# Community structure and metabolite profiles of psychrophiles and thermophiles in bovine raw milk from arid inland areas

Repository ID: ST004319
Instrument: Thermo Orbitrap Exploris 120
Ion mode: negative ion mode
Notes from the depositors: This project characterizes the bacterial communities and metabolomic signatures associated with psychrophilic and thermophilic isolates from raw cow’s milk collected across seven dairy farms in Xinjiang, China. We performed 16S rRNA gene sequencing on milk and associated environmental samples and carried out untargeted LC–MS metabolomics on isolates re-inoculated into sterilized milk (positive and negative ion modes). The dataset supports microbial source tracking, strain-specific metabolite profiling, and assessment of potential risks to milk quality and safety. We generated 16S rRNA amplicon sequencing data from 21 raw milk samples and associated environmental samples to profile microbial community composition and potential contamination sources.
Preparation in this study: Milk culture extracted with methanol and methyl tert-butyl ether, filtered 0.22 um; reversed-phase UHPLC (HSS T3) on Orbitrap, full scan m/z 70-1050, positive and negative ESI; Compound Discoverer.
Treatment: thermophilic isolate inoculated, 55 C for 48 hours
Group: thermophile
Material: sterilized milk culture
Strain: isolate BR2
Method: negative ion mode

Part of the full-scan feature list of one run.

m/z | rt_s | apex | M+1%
593.1538 | 233 | 6.8e4 | 32
103.0405 | 233 | 1.9e4 | -
213.0263 | 233 | 3.1e4 | -
114.9870 | 233 | 2.1e4 | -
721.1501 | 233 | 1.4e4 | 56
431.1936 | 233 | 7.7e4 | 23
725.1052 | 233 | 1.6e4 | 51
341.0920 | 234 | 1.2e5 | 16
101.0248 | 234 | 9.1e4 | -
199.1346 | 234 | 2.0e4 | -
182.0101 | 234 | 7.2e4 | -
450.9959 | 234 | 3.5e4 | -
575.1429 | 234 | 3.5e4 | -
169.0876 | 234 | 2.1e4 | -
114.9891 | 234 | 1.6e4 | -
111.0204 | 234 | 5.3e4 | -
375.2037 | 234 | 3.0e4 | -
275.0546 | 234 | 1.3e4 | -
403.1622 | 235 | 1.3e4 | -
341.0743 | 235 | 7.1e4 | 18
180.0671 | 235 | 1.3e4 | -
211.0990 | 235 | 2.4e4 | -
402.0879 | 235 | 2.1e4 | -
413.2196 | 235 | 1.4e4 | -
433.2093 | 236 | 8.6e4 | 24
377.1831 | 236 | 3.6e4 | 25
221.0826 | 236 | 3.4e4 | 19
311.1986 | 236 | 2.9e4 | -
594.1703 | 237 | 2.4e4 | 26
228.1613 | 237 | 2.5e4 | -
558.9614 | 237 | 1.3e4 | -
129.0561 | 237 | 9.3e4 | -
194.9168 | 237 | 2.7e4 | -
351.1671 | 237 | 1.5e4 | -
329.1253 | 238 | 9.2e4 | 20
166.0515 | 238 | 2.0e4 | -
374.9229 | 238 | 1.4e4 | -
470.1369 | 238 | 1.3e4 | -
293.9720 | 238 | 1.3e4 | -
461.1106 | 238 | 1.8e5 | 25
